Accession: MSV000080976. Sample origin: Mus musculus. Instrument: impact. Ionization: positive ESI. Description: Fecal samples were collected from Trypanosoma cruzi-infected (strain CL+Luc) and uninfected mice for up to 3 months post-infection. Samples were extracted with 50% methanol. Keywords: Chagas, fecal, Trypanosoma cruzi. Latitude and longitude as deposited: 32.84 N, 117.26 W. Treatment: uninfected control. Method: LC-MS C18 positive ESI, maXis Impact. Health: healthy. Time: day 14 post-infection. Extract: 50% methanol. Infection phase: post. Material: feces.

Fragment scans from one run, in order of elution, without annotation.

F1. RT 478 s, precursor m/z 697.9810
- abundant [> 33 %]: 99.086; 117.095; 175.138; 233.179
- less abundant [8–33 %]: 108.091; 131.074; 157.126; 186.128; 507.281; 694.460

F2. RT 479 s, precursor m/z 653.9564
- abundant [> 33 %]: 117.096; 131.075; 175.138; 233.172
- less abundant [8–33 %]: 87.050; 103.080; 115.079; 620.417; 650.433; 651.397

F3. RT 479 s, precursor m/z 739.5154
- abundant [> 33 %]: 737.486; 737.989
- less abundant [8–33 %]: 86.102; 116.076; 117.097; 120.086; 263.142; 459.362; 460.364
- low abundance [≤ 8 %]: 233.172

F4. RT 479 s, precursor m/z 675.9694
- abundant [> 33 %]: 108.091; 117.096; 131.075; 157.127; 175.139; 233.181
- less abundant [8–33 %]: 87.050; 103.078; 313.206; 672.458

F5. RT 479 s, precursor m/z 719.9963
- abundant [> 33 %]: 117.096; 175.137; 306.287; 716.479; 716.978
- less abundant [8–33 %]: 99.085; 157.108; 157.126; 389.255; 715.974

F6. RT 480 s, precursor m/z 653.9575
- abundant [> 33 %]: 117.096; 175.138; 233.177
- less abundant [8–33 %]: 87.051; 103.043; 108.091; 157.109; 157.128; 477.270; 627.419

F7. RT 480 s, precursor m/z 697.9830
- abundant [> 33 %]: 117.096; 131.075; 175.138; 233.179; 694.465; 694.971
- less abundant [8–33 %]: 87.050; 103.043; 449.241; 681.412

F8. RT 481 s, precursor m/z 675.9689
- abundant [> 33 %]: 103.044; 117.096; 175.138; 233.176
- less abundant [8–33 %]: 99.086; 131.075; 157.127; 521.294; 579.335; 637.376

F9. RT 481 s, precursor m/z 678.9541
- abundant [> 33 %]: 87.050; 99.086; 103.044; 117.095; 157.126; 175.136; 186.129; 233.179; 389.255; 405.209

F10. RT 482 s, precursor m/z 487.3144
- abundant [> 33 %]: 197.086
- less abundant [8–33 %]: 95.091; 109.105; 123.122; 133.106; 198.089; 231.104; 237.116
- low abundance [≤ 8 %]: 182.060; 195.106

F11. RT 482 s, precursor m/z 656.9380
- abundant [> 33 %]: 103.045; 117.096; 157.127; 175.138; 233.178; 419.228; 477.268; 535.310; 593.350; 651.393

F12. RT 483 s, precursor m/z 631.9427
- abundant [> 33 %]: 87.050; 103.045; 117.096; 175.137; 233.179
- less abundant [8–33 %]: 108.091; 157.128; 161.087; 433.245; 491.282

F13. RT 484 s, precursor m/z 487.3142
- abundant [> 33 %]: 197.085
- less abundant [8–33 %]: 95.091; 109.107; 163.154; 181.090; 195.104; 198.090; 231.104; 237.115; 484.381

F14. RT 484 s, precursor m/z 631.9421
- abundant [> 33 %]: 103.045; 117.096; 175.137; 233.180; 433.243; 491.285; 607.374
- less abundant [8–33 %]: 99.085; 108.090; 157.124

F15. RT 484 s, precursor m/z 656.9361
- abundant [> 33 %]: 103.044; 117.096; 175.137; 233.177; 313.198; 419.230; 447.300; 477.268; 593.350; 651.393

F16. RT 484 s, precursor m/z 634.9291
- abundant [> 33 %]: 103.045; 117.095; 157.108; 175.136; 186.129; 433.240; 491.283; 549.328; 605.408; 607.366

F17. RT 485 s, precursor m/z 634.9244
- abundant [> 33 %]: 87.051; 103.045; 115.081; 117.096; 175.136; 389.252; 433.243; 491.284; 549.331; 607.363

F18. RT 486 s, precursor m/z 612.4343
- abundant [> 33 %]: 87.050; 99.086; 108.091; 117.096; 175.138; 233.177
- less abundant [8–33 %]: 115.081; 137.109; 157.127; 505.289

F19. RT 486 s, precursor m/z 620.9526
- abundant [> 33 %]: 103.045; 117.095; 294.115; 375.202; 433.239; 491.282; 540.006; 549.324; 607.365; 619.391

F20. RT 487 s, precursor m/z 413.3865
- abundant [> 33 %]: 149.101; 189.131
- less abundant [8–33 %]: 150.104; 175.118; 190.135
- low abundance [≤ 8 %]: 121.107; 151.080; 203.147

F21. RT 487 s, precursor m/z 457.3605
- abundant [> 33 %]: 165.096
- less abundant [8–33 %]: 109.103; 121.107; 123.122; 149.102; 161.138; 166.098; 191.109; 205.128

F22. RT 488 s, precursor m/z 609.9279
- abundant [> 33 %]: 117.095; 175.139; 233.179; 331.174; 447.267; 583.396; 583.898
- less abundant [8–33 %]: 131.075; 279.238; 563.337

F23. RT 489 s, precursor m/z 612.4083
- abundant [> 33 %]: 117.096; 175.137; 233.180; 313.202; 389.221; 447.262; 505.297; 563.343; 583.393; 583.898

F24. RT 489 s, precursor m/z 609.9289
- abundant [> 33 %]: 99.086; 115.080; 117.060; 117.097; 157.110; 175.137; 389.220; 389.252; 447.257; 505.298

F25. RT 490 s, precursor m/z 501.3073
- abundant [> 33 %]: 499.342
- low abundance [≤ 8 %]: 279.091

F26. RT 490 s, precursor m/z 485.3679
- abundant [> 33 %]: 321.279; 483.380
- less abundant [8–33 %]: 322.283; 482.375
- low abundance [≤ 8 %]: 186.065; 187.076; 482.331

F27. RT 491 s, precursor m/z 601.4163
- abundant [> 33 %]: 325.214; 337.208
- less abundant [8–33 %]: 117.060; 117.096; 294.116; 319.198; 599.425
- low abundance [≤ 8 %]: 175.137; 326.217; 389.218

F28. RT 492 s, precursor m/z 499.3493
- abundant [> 33 %]: 481.333; 497.326; 497.363
- less abundant [8–33 %]: 177.095; 279.088; 459.290; 482.332; 483.347; 496.318

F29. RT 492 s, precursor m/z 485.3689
- abundant [> 33 %]: 483.382; 485.362
- less abundant [8–33 %]: 321.279; 482.370
- low abundance [≤ 8 %]: 322.281; 482.258; 483.258; 483.297

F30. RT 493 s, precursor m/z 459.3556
- abundant [> 33 %]: 165.095; 457.353
- less abundant [8–33 %]: 95.090; 163.116; 166.097; 175.118; 177.099; 191.110; 205.126; 459.354
